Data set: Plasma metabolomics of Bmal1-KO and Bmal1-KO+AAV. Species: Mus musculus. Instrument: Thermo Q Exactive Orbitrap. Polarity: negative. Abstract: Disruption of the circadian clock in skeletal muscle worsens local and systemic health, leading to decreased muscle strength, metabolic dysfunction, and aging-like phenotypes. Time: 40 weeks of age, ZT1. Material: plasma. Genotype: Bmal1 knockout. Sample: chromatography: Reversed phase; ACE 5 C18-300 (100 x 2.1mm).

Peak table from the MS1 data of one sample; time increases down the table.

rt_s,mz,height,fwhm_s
56,438.078,3.0e5,3
56,583.069,2.4e5,1
56,277.038,2.0e5,1
56,74.024,1.3e5,3
56,330.043,6.1e5,13
56,395.128,5.2e5,3
56,881.167,1.9e5,2
56,531.151,1.7e5,2
56,827.130,1.6e5,1
56,789.177,1.6e5,1
56,327.043,2.6e5,3
56,197.057,2.1e5,3
56,569.094,1.9e5,2
56,143.082,1.7e5,2
56,491.079,8.3e5,2
56,545.112,6.5e5,4
56,289.069,6.2e5,7
56,160.062,4.6e5,2
56,497.087,3.9e5,2
56,368.119,3.7e5,2
56,111.020,3.3e5,3
56,146.009,3.2e5,3
56,190.036,3.1e5,3
56,513.060,2.6e5,2
56,155.046,2.1e5,2
56,660.210,1.9e5,2
56,362.061,1.9e5,1
56,229.083,1.9e5,2
56,282.029,1.8e5,5
56,302.057,1.8e5,1
57,133.992,8.6e5,3
57,287.053,8.6e5,3
57,331.037,5.2e5,13
57,114.056,4.2e5,7
57,568.097,3.2e5,3
57,168.036,2.6e5,2
57,682.190,2.4e5,2
57,185.057,2.2e5,2
57,335.016,2.0e5,1
57,166.039,6.2e5,3
57,246.061,2.9e5,4
57,460.109,2.7e5,2
57,187.071,2.4e5,2
57,444.135,7.9e5,3
57,758.204,4.6e5,3
57,335.072,4.5e5,2
57,259.058,4.4e5,3
57,346.137,4.2e5,2
57,290.577,3.9e5,1
57,629.110,3.9e5,3
57,203.104,3.4e5,2
57,188.020,3.3e5,4
57,86.024,2.5e5,2
57,780.188,2.3e5,2
57,251.042,2.0e5,2
57,341.998,6.9e5,3
57,274.105,4.0e5,3
57,215.394,3.4e5,1
57,416.098,2.7e5,9
57,233.029,2.4e5,1
57,737.226,2.2e5,3
57,173.093,2.1e5,4
57,546.117,1.8e5,2
57,231.009,1.7e5,4
57,129.067,1.2e5,3
57,133.081,1.1e5,3
57,213.052,1.0e5,2
57,157.098,3.1e5,6
57,553.096,2.0e5,2
57,714.244,2.0e5,2
57,231.062,1.8e5,2
57,87.031,1.2e5,4
57,530.141,6.2e5,4
57,607.129,5.9e5,2
57,214.736,3.1e5,1
57,759.211,1.9e5,1
57,177.003,1.7e5,3
58,736.225,7.6e5,3
58,190.017,6.2e5,3
58,112.040,5.7e5,3
58,200.953,5.6e5,4
58,110.958,4.3e5,3
58,658.065,2.9e5,3
58,221.029,2.5e5,3
58,290.660,2.2e5,4
58,248.095,1.7e5,2
58,636.085,3.2e5,3
58,158.045,1.9e5,2
58,295.091,1.8e5,4
58,72.897,1.1e5,8
58,86.024,3.1e5,2
58,659.083,2.6e5,8
58,650.124,2.3e5,8
58,194.997,2.5e5,2
59,103.003,2.4e5,3
59,608.132,1.7e5,2
59,229.011,4.0e5,5
59,243.018,2.4e5,2
59,355.995,2.3e5,4
59,865.194,1.8e5,1
59,645.089,2.9e5,2
59,963.190,1.9e5,5
59,651.096,1.5e5,2
59,219.015,1.3e5,2
59,667.071,1.8e5,1
59,241.048,1.6e5,3
59,211.002,1.5e5,4
59,152.986,7.8e5,3
59,159.114,1.6e5,4
59,254.980,3.9e5,4
59,356.072,1.6e5,1
59,450.112,1.6e5,2
59,88.036,1.5e5,5
59,720.222,1.3e5,3
60,356.991,5.6e5,5
60,210.007,1.8e5,2
60,347.005,1.1e5,2
60,136.991,3.9e5,2
60,376.171,2.7e5,2
60,647.085,2.1e5,4
60,142.998,1.9e5,3
60,115.040,1.4e5,1
60,111.009,1.3e5,1
60,307.083,6.3e5,3
60,82.971,6.2e5,9
60,210.992,5.9e5,4
60,176.993,4.5e5,4
60,140.996,3.0e5,5
60,246.067,2.6e5,2
60,306.089,1.8e5,3
60,979.163,1.5e5,6
60,208.986,1.2e5,1
60,226.066,1.2e5,1
60,192.967,1.1e5,3
60,196.075,8.3e5,3
60,146.082,6.2e5,2
60,98.955,3.2e5,2
60,645.085,3.2e5,3
60,183.006,2.9e5,2
60,198.071,2.8e5,2
60,103.040,1.4e5,2
60,782.235,1.3e5,2
60,162.040,1.2e5,2
60,742.204,1.2e5,2
60,425.043,1.1e5,2
60,247.063,7.6e5,2
60,474.169,4.6e5,2
60,173.009,2.9e5,2
60,299.098,2.1e5,2
60,86.024,2.0e5,3
60,788.243,2.0e5,3
60,914.221,1.2e5,2
60,142.993,1.2e5,2
61,744.280,6.5e5,2
61,233.047,2.8e5,3
61,248.096,1.4e5,6
61,78.918,1.2e5,1
61,290.577,2.5e5,4
61,206.103,2.3e5,2
61,921.232,1.6e5,3
61,290.661,1.3e5,2
61,958.182,1.3e5,6
61,766.260,4.7e5,3
61,79.956,1.7e5,1
61,85.029,1.1e5,1
61,391.046,1.1e5,2
61,155.046,8.1e5,3
61,935.199,4.9e5,7
61,480.091,2.3e5,3
61,608.162,1.2e5,4
62,941.210,4.6e5,8
62,629.143,1.8e5,4
62,585.180,1.4e5,4
62,178.990,1.3e5,3
62,267.072,2.6e5,9
62,897.247,5.9e5,4
62,163.061,4.7e5,3
62,168.022,1.3e5,1
62,223.039,1.1e5,1
62,349.041,1.1e5,6
62,913.220,1.8e5,4
62,403.062,3.7e5,9
62,290.557,1.4e5,1
62,164.028,1.0e5,1
63,607.163,5.9e5,7
63,957.182,2.8e5,8
63,681.065,1.5e5,5
63,89.013,1.2e5,2
63,937.199,1.0e5,4
63,246.061,1.1e5,3
63,951.171,1.1e5,4
63,159.978,4.1e5,3
63,161.975,1.3e5,2
63,160.941,1.4e5,3
63,144.967,7.6e5,6
63,115.934,1.4e5,4
63,666.097,1.3e5,5
63,510.100,1.2e5,1
63,201.051,1.0e5,4
63,105.960,4.6e5,3
